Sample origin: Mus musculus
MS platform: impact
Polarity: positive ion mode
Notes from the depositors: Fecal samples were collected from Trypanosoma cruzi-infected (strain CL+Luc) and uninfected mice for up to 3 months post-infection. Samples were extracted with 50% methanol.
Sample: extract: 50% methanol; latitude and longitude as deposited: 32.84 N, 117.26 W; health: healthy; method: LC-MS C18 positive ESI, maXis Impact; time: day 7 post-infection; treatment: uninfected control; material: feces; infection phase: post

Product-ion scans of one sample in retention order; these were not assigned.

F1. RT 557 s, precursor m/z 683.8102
681.7095 (33), 681.4292 (68), 681.0963 (58), 680.7647 (53), 680.2007 (35)
629.0990 (46), 628.7629 (33), 505.3299 (41), 449.2746 (33), 389.2533 (32)
175.1375 (66), 157.1273 (58), 133.0895 (63), 117.0956 (100), 115.0789 (49)
108.0904 (39), 99.0853 (76), 89.0637 (39)

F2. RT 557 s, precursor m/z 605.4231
603.4084 (46), 595.3628 (33), 537.3247 (39), 505.3367 (75), 448.2991 (32)
447.2992 (56), 389.2527 (63), 331.2123 (31), 313.2018 (34), 233.1800 (36)
177.1217 (30), 175.1344 (72), 157.1252 (68), 133.0906 (31), 117.0951 (100)
115.0795 (50), 99.0844 (33), 87.0493 (36)

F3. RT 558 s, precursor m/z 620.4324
563.3720 (20), 558.0153 (35), 540.0076 (100), 505.3424 (27), 477.9898 (45)
475.9940 (27), 447.2901 (28), 415.9695 (18), 393.9746 (18), 389.2530 (30)
186.1290 (21), 175.1372 (38), 157.1230 (18), 157.1097 (16), 117.0964 (38)
115.0813 (26), 99.0864 (18), 87.0495 (24)

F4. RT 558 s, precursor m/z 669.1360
667.4262 (38), 666.7604 (75), 666.4242 (85), 666.0829 (76), 447.2678 (32)
389.2554 (42), 313.2016 (31), 177.1154 (31), 175.1365 (79), 157.1266 (47)
144.0821 (33), 133.0899 (52), 117.0951 (100), 115.0802 (58), 108.0897 (48)
99.0847 (56), 89.0634 (47), 87.0494 (36)

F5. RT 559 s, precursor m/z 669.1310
667.4340 (27), 666.7603 (26), 666.4209 (61), 666.0840 (45), 623.3959 (22)
593.3862 (24), 505.3359 (24), 447.2940 (30), 389.2494 (23), 233.1794 (25)
177.1164 (31), 175.1373 (46), 157.1252 (26), 133.0887 (30), 117.0953 (100)
108.0905 (23), 99.0852 (49), 87.0494 (36)

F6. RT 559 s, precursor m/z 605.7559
603.4071 (48), 563.3787 (42), 551.3477 (42), 505.3334 (57), 461.2896 (35)
447.2962 (76), 421.2478 (40), 389.2506 (99), 380.2555 (34), 371.2439 (44)
233.1777 (54), 175.1376 (71), 157.1244 (40), 133.0904 (42), 117.0946 (100)
115.0792 (62), 108.0885 (37), 103.0437 (35)

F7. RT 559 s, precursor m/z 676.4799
674.7703 (15), 674.4417 (42), 674.1045 (80), 673.7721 (94), 673.4365 (100)
654.4354 (17), 654.1035 (21), 563.3768 (12), 505.3362 (15), 447.2983 (18)
389.2451 (13), 175.1366 (23), 133.0890 (23), 117.0953 (33), 115.0796 (18)
99.0856 (12), 89.0649 (14), 87.0483 (16)

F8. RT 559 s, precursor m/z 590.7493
588.6367 (26), 588.3831 (50), 588.1302 (100), 587.8845 (88), 505.3357 (26)
447.2935 (38), 435.2539 (33), 389.2531 (48), 319.1755 (26), 313.1985 (34)
233.1803 (25), 177.1186 (26), 175.1342 (43), 157.1256 (30), 133.0893 (31)
117.0951 (40), 115.0798 (38), 87.0492 (35)

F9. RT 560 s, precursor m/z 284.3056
267.2918 (9), 266.2872 (100), 236.8811 (11), 140.1431 (11), 98.1012 (24)
97.1058 (17), 84.0848 (94), 83.0899 (40), 70.0702 (28), 69.0751 (21)

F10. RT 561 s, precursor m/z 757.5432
698.7926 (37), 698.4612 (62), 679.4609 (39), 621.4225 (43), 563.3768 (50)
505.3377 (64), 447.2937 (44), 389.2539 (48), 233.1770 (39), 186.1269 (41)
175.1362 (74), 157.1263 (43), 144.0814 (29), 133.0893 (35), 117.0952 (100)
115.0787 (45), 108.0895 (30), 99.0848 (46)

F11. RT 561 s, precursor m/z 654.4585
652.0834 (43), 651.7523 (63), 651.4147 (53), 567.3326 (41), 505.3316 (54)
487.3229 (45), 447.2935 (45), 393.2104 (32), 389.2517 (51), 371.2378 (32)
175.1366 (72), 157.1252 (40), 144.0807 (33), 133.0903 (66), 117.0946 (100)
115.0791 (55), 99.0850 (46), 87.0488 (34)

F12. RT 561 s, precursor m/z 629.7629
626.9250 (27), 626.4282 (21), 610.0806 (22), 563.3705 (28), 505.3341 (44)
468.2973 (28), 447.2933 (45), 410.2617 (23), 389.2561 (29), 331.2107 (23)
299.0654 (21), 233.1803 (34), 175.1353 (47), 157.1253 (27), 133.0902 (28)
117.0958 (100), 115.0798 (24), 99.0846 (31)

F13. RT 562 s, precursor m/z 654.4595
651.7488 (33), 651.4153 (51), 625.3791 (34), 563.3757 (32), 447.2950 (57)
393.2125 (63), 389.2505 (44), 233.1785 (44), 177.1165 (37), 175.1358 (73)
157.1240 (35), 133.0891 (54), 117.0957 (100), 115.0796 (51), 108.0885 (35)
99.0856 (35), 89.0634 (38), 87.0487 (52)

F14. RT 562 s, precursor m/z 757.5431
755.4628 (48), 732.4851 (44), 732.1544 (41), 679.4599 (53), 621.4176 (60)
563.3766 (70), 505.3322 (77), 467.3094 (45), 447.2945 (60), 409.2698 (43)
389.2512 (73), 313.2016 (39), 233.1781 (53), 175.1372 (92), 133.0884 (45)
117.0949 (100), 115.0792 (46), 99.0838 (61)

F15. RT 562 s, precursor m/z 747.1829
745.5164 (76), 745.1815 (100), 744.8464 (85), 737.5009 (13), 687.4578 (7)
679.4619 (14), 621.4211 (13), 563.3758 (17), 505.3345 (21), 447.2940 (21)
389.2517 (23), 233.1763 (12), 186.1278 (10), 175.1361 (20), 157.1252 (9)
117.0947 (22), 115.0792 (9), 99.0846 (9)

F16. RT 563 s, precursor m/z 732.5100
729.4929 (59), 729.2372 (33), 729.0020 (29), 678.4498 (39), 678.1111 (42)
563.3757 (29), 505.3340 (32), 447.2888 (37), 389.2533 (33), 233.1775 (45)
175.1371 (80), 157.1260 (53), 137.1111 (47), 133.0895 (36), 117.0950 (100)
115.0789 (53), 108.0905 (65), 99.0846 (47)

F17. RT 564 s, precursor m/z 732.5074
729.7908 (18), 729.4866 (27), 729.0018 (25), 679.4608 (20), 678.4433 (23)
673.1223 (23), 505.3311 (20), 447.2935 (27), 389.2531 (19), 233.1793 (23)
175.1370 (61), 157.1257 (37), 133.0897 (26), 117.0950 (100), 115.0794 (48)
108.0898 (41), 99.0851 (32), 87.0491 (35)

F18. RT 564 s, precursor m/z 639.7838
638.1785 (41), 637.9305 (80), 637.6804 (100), 637.4269 (80), 636.4174 (30)
621.4157 (25), 505.3413 (29), 447.2921 (30), 389.2491 (34), 177.1159 (22)
175.1350 (61), 157.1264 (25), 133.0898 (40), 117.0952 (51), 115.0790 (28)
99.0851 (32), 89.0639 (23), 87.0492 (26)

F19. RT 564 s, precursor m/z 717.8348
716.2090 (35), 715.4513 (80), 715.1230 (79), 714.7899 (51), 664.1002 (34)
663.7726 (57), 663.4318 (70), 447.2834 (34), 233.1786 (31), 177.1168 (37)
175.1362 (92), 157.1259 (70), 133.0902 (100), 117.0951 (92), 115.0780 (37)
99.0847 (59), 89.0655 (35), 87.0487 (49)

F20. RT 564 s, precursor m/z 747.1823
745.5131 (65), 745.1800 (100), 744.8467 (87), 737.4987 (8), 679.4598 (7)
621.4237 (9), 563.3764 (14), 505.3365 (14), 447.2941 (15), 389.2532 (14)
233.1776 (7), 175.1364 (16), 157.1242 (6), 157.1079 (6), 117.0947 (21)
115.0797 (6), 108.0906 (7), 99.0854 (6)

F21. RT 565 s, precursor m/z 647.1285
645.4185 (20), 645.0945 (48), 644.7537 (58), 644.4230 (100), 644.0855 (94)
621.4125 (26), 563.3727 (26), 505.3297 (45), 447.2934 (51), 389.2439 (53)
371.2395 (20), 360.2151 (22), 233.1775 (22), 175.1380 (27), 157.1254 (22)
133.0900 (35), 117.0953 (59), 115.0795 (25)

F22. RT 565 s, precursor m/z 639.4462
637.9330 (100), 637.6823 (96), 637.4313 (80), 636.4205 (26), 636.1548 (37)
635.9142 (58), 563.3796 (21), 505.3358 (33), 447.2997 (35), 389.2534 (41)
175.1372 (41), 157.1256 (29), 133.0896 (34), 117.0946 (66), 115.0797 (41)
108.0918 (21), 99.0843 (24), 87.0484 (30)

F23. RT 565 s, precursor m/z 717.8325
715.4659 (78), 715.1321 (58), 714.7959 (67), 679.4537 (36), 664.1036 (38)
663.7684 (68), 663.4379 (56), 651.4309 (40), 447.2880 (37), 403.2492 (40)
233.1770 (52), 177.1182 (54), 175.1356 (77), 157.1265 (44), 133.0897 (100)
117.0959 (98), 115.0781 (54), 99.0839 (52)

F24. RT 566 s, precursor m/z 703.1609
701.1141 (60), 700.7764 (77), 700.4489 (94), 700.1174 (82), 699.4592 (49)
648.7797 (43), 648.1191 (49), 447.2925 (45), 177.1161 (60), 175.1370 (100)
157.1257 (61), 133.0902 (96), 117.0954 (97), 115.0793 (71), 108.0903 (46)
99.0840 (60), 89.0642 (46), 87.0481 (72)

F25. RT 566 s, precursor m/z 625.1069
623.0345 (19), 622.0297 (100), 540.0108 (9), 477.9888 (5), 447.2944 (5)
175.1372 (4), 117.0944 (7), 99.0855 (4)

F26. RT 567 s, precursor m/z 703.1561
700.7736 (51), 700.4488 (73), 700.1131 (100), 648.7630 (58), 648.1111 (45)
505.3327 (35), 447.2779 (35), 389.2450 (42), 233.1769 (39), 177.1163 (43)
175.1354 (99), 133.0906 (94), 117.0947 (79), 115.0794 (53), 108.0902 (37)
99.0844 (44), 89.0643 (45), 87.0486 (59)

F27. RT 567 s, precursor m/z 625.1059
623.0328 (16), 622.0305 (100), 540.0059 (11), 505.3359 (5), 477.9896 (6)
447.2968 (4), 389.2549 (5), 175.1352 (5), 117.0957 (5), 115.0800 (4)

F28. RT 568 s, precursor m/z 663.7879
661.4485 (51), 660.4544 (29), 660.1956 (29), 644.4274 (25), 639.7614 (51)
639.4307 (33), 621.4082 (27), 563.3840 (45), 447.2919 (56), 389.2556 (42)
233.1783 (28), 177.1166 (24), 175.1364 (62), 117.0949 (100), 108.0904 (31)
89.0640 (32), 87.0498 (32), 81.0347 (30)

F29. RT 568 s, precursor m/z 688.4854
686.4461 (25), 686.1112 (24), 685.9640 (21), 685.7664 (45), 685.7156 (44)
685.4573 (100), 685.2172 (67), 684.9651 (61), 447.2890 (17), 389.2526 (16)
233.1781 (25), 175.1356 (31), 157.1259 (24), 133.0904 (31), 117.0955 (50)
115.0798 (23), 99.0842 (20), 89.0644 (31)

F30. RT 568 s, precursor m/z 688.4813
686.1099 (16), 685.9667 (22), 685.7721 (31), 685.7133 (52), 685.4631 (100)
685.2137 (75), 684.9628 (83), 507.3163 (17), 505.3381 (19), 389.2466 (17)
177.1164 (15), 175.1353 (34), 157.1248 (28), 133.0900 (24), 117.0953 (49)
115.0788 (18), 99.0851 (27), 89.0648 (21)

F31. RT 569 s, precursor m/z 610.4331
563.3815 (43), 505.3357 (38), 493.3015 (29), 447.2971 (50), 435.2598 (55)
389.2521 (58), 377.2188 (43), 319.1742 (31), 313.1986 (29), 255.1609 (38)
233.1778 (30), 175.1356 (51), 157.1272 (56), 133.0900 (29), 117.0955 (100)
115.0785 (39), 99.0853 (31), 87.0487 (63)

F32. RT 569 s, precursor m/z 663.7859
661.9568 (39), 661.6844 (32), 661.4375 (99), 661.1794 (100), 660.9291 (80)
660.1953 (28), 639.7612 (31), 505.3305 (30), 447.2946 (27), 389.2499 (35)
233.1778 (36), 175.1384 (57), 133.0898 (36), 132.1068 (26), 117.0955 (79)
115.0791 (26), 99.0850 (30), 87.0491 (29)

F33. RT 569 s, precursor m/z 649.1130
647.4283 (48), 646.6721 (33), 646.4225 (33), 629.7557 (42), 625.0858 (71)
624.7492 (44), 621.4122 (40), 505.3332 (68), 447.2929 (51), 389.2502 (49)
371.2395 (38), 175.1363 (65), 157.1275 (41), 133.0896 (45), 117.0950 (100)
115.0790 (63), 99.0844 (53), 87.0495 (64)

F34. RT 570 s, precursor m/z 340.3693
270.3138 (9), 89.0829 (11), 88.0802 (100), 85.1049 (6)

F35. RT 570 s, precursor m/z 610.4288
563.3746 (27), 505.3371 (49), 503.3205 (21), 493.2970 (23), 468.3016 (23)
449.2718 (23), 447.2916 (73), 439.2791 (23), 435.2557 (26), 389.2511 (56)
331.2140 (36), 313.2016 (22), 175.1337 (23), 117.0943 (100), 115.0792 (28)
108.0887 (36), 99.0853 (23), 87.0499 (23)

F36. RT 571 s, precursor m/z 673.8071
672.1870 (100), 671.9366 (84), 671.4342 (17), 671.0954 (35), 670.9524 (18)
670.7587 (26), 670.7017 (19), 461.2924 (17), 389.2536 (16), 233.1788 (20)
175.1355 (30), 157.1259 (26), 133.0913 (18), 117.0951 (51), 115.0794 (22)
99.0854 (19), 89.0647 (18), 87.0485 (24)

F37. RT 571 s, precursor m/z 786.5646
766.8429 (71), 766.5066 (73), 766.1789 (62), 764.5292 (46), 737.5068 (56)
727.1373 (53), 679.4602 (52), 621.4204 (62), 563.3769 (59), 505.3350 (74)
447.2932 (92), 389.2509 (60), 233.1768 (50), 186.1282 (55), 175.1361 (97)
157.1263 (49), 117.0949 (100), 99.0845 (54)

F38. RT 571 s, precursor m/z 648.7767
629.4256 (37), 625.0771 (31), 624.7512 (47), 621.4159 (36), 563.3708 (49)
505.3294 (45), 447.2918 (35), 389.2500 (59), 331.2065 (32), 175.1341 (74)
157.1259 (41), 133.0892 (53), 117.0957 (100), 115.0800 (59), 108.0916 (42)
103.0434 (34), 99.0843 (32), 87.0471 (50)

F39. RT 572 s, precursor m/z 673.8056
672.1876 (100), 671.9374 (73), 671.4352 (21), 670.7609 (23), 567.3348 (19)
563.3689 (24), 505.3397 (20), 451.2534 (20), 449.2797 (18), 447.2927 (28)
361.2249 (19), 175.1367 (52), 157.1249 (28), 133.0907 (30), 117.0945 (67)
115.0802 (31), 99.0851 (36), 87.0486 (23)

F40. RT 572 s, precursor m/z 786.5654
766.8428 (64), 766.5102 (100), 766.1725 (93), 764.8633 (45), 764.5264 (43)
737.5005 (40), 679.4631 (58), 621.4186 (67), 563.3763 (65), 505.3368 (70)
447.2932 (100), 389.2545 (90), 233.1778 (39), 186.1272 (43), 175.1362 (87)
157.1256 (59), 117.0956 (90), 115.0803 (53)

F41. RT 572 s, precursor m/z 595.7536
563.3768 (39), 505.3318 (89), 449.2650 (24), 448.3010 (25), 447.2963 (65)
446.2923 (24), 391.2369 (42), 389.2513 (64), 313.1996 (37), 233.1754 (29)
175.1363 (71), 157.1260 (42), 142.9421 (100), 133.0893 (24), 117.0942 (67)
115.0807 (37), 108.0895 (45), 87.0489 (24)

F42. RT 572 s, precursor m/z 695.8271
693.7875 (57), 693.4515 (82), 693.1178 (94), 692.7829 (100), 692.4408 (46)
674.1204 (64), 673.7808 (95), 673.4480 (88), 621.4135 (40), 505.3333 (53)
491.3039 (44), 462.2839 (41), 447.2934 (47), 433.2645 (49), 389.2528 (42)
175.1381 (46), 117.0953 (49), 99.0847 (54)

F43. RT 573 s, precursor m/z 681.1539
679.4526 (51), 679.1109 (46), 678.7772 (73), 678.4420 (100), 678.1065 (100)
659.1075 (32), 621.4155 (33), 563.3755 (26), 505.3311 (40), 447.2946 (42)
393.2108 (28), 389.2515 (28), 233.1786 (28), 175.1362 (40), 157.1260 (28)
133.0887 (31), 117.0945 (82), 99.0850 (27)

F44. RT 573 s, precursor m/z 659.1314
656.4186 (31), 656.0866 (43), 639.3884 (22), 537.3289 (21), 523.3085 (23)
465.2655 (24), 447.2921 (39), 389.2511 (34), 349.1874 (33), 233.1787 (29)
175.1369 (61), 157.1233 (26), 133.0895 (39), 117.0946 (100), 115.0797 (48)
99.0844 (39), 89.0649 (32), 87.0470 (31)

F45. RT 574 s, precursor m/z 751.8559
737.5010 (32), 697.7868 (29), 679.4612 (36), 621.4185 (29), 563.3773 (31)
505.3325 (41), 447.2905 (48), 389.2539 (32), 233.1777 (53), 175.1368 (68)
157.1242 (36), 137.1113 (32), 133.0891 (32), 117.0955 (100), 115.0798 (37)
108.0895 (48), 99.0854 (33), 87.0488 (42)

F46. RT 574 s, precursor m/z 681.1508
679.4463 (57), 679.1126 (41), 678.7740 (83), 678.4438 (100), 678.1080 (93)
677.7518 (34), 659.4439 (34), 659.1111 (71), 658.7777 (38), 563.3751 (33)
505.3343 (44), 447.2943 (55), 393.2098 (49), 389.2522 (38), 175.1366 (70)
117.0946 (82), 115.0795 (37), 99.0848 (41)

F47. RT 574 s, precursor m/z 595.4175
593.3809 (16), 591.8917 (20), 505.3307 (28), 491.2899 (16), 460.2884 (16)
447.2957 (43), 438.2911 (20), 431.7652 (19), 429.2904 (19), 389.2545 (41)
371.2486 (17), 331.2099 (20), 313.1997 (17), 175.1369 (20), 142.9413 (100)
117.0954 (41), 115.0789 (27), 87.0481 (17)

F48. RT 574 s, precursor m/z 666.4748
664.4375 (44), 664.1009 (55), 663.7688 (86), 663.4330 (100), 663.0668 (20)
644.4346 (22), 563.3635 (27), 505.3276 (31), 447.2895 (51), 418.2557 (30)
389.2486 (48), 349.1884 (21), 175.1363 (40), 157.1238 (22), 133.0903 (30)
117.0949 (51), 115.0797 (32), 89.0648 (20)

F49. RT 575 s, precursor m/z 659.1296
657.4297 (46), 639.4034 (41), 621.4131 (47), 581.3522 (43), 523.3116 (50)
505.3365 (68), 447.2926 (74), 389.2502 (60), 331.2105 (51), 233.1760 (48)
175.1363 (92), 157.1265 (57), 133.0903 (65), 117.0954 (100), 115.0793 (46)
108.0890 (40), 99.0853 (62), 87.0484 (55)

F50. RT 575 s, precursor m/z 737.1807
735.4806 (36), 735.1386 (31), 734.4639 (34), 734.1509 (39), 696.4641 (29)
683.1207 (59), 682.7831 (54), 682.4642 (32), 467.3088 (27), 175.1367 (57)
157.1255 (27), 133.0904 (34), 117.0955 (100), 115.0777 (39), 108.0894 (31)
99.0854 (47), 89.0635 (36), 87.0483 (32)

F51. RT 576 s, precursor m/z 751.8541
737.4987 (40), 697.7935 (26), 697.4491 (27), 679.4603 (26), 621.4188 (30)
563.3792 (29), 505.3363 (41), 447.2956 (28), 389.2578 (36), 233.1778 (37)
186.1277 (42), 175.1364 (74), 157.1253 (31), 117.0950 (100), 115.0794 (30)
108.0900 (67), 99.0849 (40), 87.0483 (31)

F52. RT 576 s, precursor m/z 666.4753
664.4380 (62), 664.0999 (75), 663.7700 (76), 663.4380 (100), 662.9543 (41)
644.7734 (35), 644.4359 (36), 644.0960 (35), 621.4141 (40), 563.3704 (40)
505.3291 (55), 447.2920 (79), 418.2569 (42), 389.2507 (85), 349.1862 (35)
175.1364 (54), 157.1249 (36), 117.0948 (86)

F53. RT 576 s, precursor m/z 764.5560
762.1675 (23), 761.8340 (52), 761.5005 (87), 761.1633 (100), 760.8297 (61)
737.4980 (12), 525.3533 (11), 496.3312 (13), 467.3122 (13), 447.2930 (11)
438.2888 (11), 233.1784 (12), 186.1272 (11), 175.1367 (21), 157.1269 (14)
117.0948 (28), 115.0799 (12), 108.0904 (13)

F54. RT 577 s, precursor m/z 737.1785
734.7970 (26), 734.4733 (25), 734.1351 (36), 683.4488 (26), 683.1156 (42)
682.7883 (53), 682.1299 (25), 467.3119 (39), 447.2965 (25), 233.1806 (28)
177.1136 (29), 175.1363 (54), 157.1269 (38), 133.0906 (28), 117.0954 (100)
115.0797 (57), 99.0844 (49), 87.0490 (43)

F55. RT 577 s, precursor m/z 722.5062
720.4666 (63), 720.1267 (70), 719.7892 (63), 719.4671 (98), 673.4461 (35)
668.4469 (61), 668.1116 (75), 667.7965 (37), 667.4512 (55), 233.1785 (76)
175.1367 (87), 157.1260 (47), 133.0899 (65), 117.0946 (100), 115.0794 (53)
108.0888 (36), 99.0846 (52), 89.0639 (39)

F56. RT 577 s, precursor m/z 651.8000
650.1736 (69), 649.9213 (37), 649.7563 (35), 649.4321 (82), 649.1885 (47)
649.0896 (74), 648.9372 (68), 648.7588 (91), 648.6926 (100), 648.4351 (59)
505.3377 (34), 454.2886 (30), 447.2932 (54), 421.2452 (28), 389.2532 (38)
233.1793 (33), 175.1371 (47), 117.0952 (64)

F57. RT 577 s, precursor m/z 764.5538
762.1698 (20), 761.8339 (49), 761.4998 (88), 761.1662 (100), 760.8316 (67)
737.5036 (11), 708.1389 (13), 707.8044 (20), 707.4724 (23), 679.4615 (10)
505.3360 (12), 496.3336 (13), 467.3109 (11), 389.2557 (10), 175.1367 (16)
157.1263 (14), 117.0949 (26), 108.0899 (15)

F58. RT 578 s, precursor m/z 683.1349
679.4553 (55), 659.7855 (44), 659.4373 (48), 659.1086 (85), 658.7714 (100)
630.0913 (42), 629.7527 (62), 563.3757 (53), 505.3341 (62), 447.2899 (60)
389.2534 (67), 175.1373 (96), 157.1249 (45), 133.0881 (57), 117.0947 (84)
115.0788 (62), 108.0916 (44), 81.0366 (36)

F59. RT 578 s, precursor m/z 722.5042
720.7654 (37), 720.4458 (32), 719.8030 (39), 719.4632 (62), 707.4728 (35)
668.4457 (51), 668.1147 (40), 667.4596 (41), 177.1148 (38), 175.1350 (60)
157.1271 (54), 133.0899 (38), 117.0949 (100), 115.0779 (32), 108.0905 (34)
99.0846 (43), 89.0646 (43), 87.0491 (36)

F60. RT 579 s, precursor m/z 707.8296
705.4501 (65), 705.1176 (62), 704.7922 (73), 653.7615 (35), 523.3080 (36)
465.2704 (33), 449.2756 (34), 233.1797 (36), 177.1159 (41), 175.1353 (69)
157.1256 (65), 133.0900 (80), 117.0956 (100), 115.0801 (44), 108.0903 (44)
99.0858 (59), 89.0649 (44), 87.0484 (52)
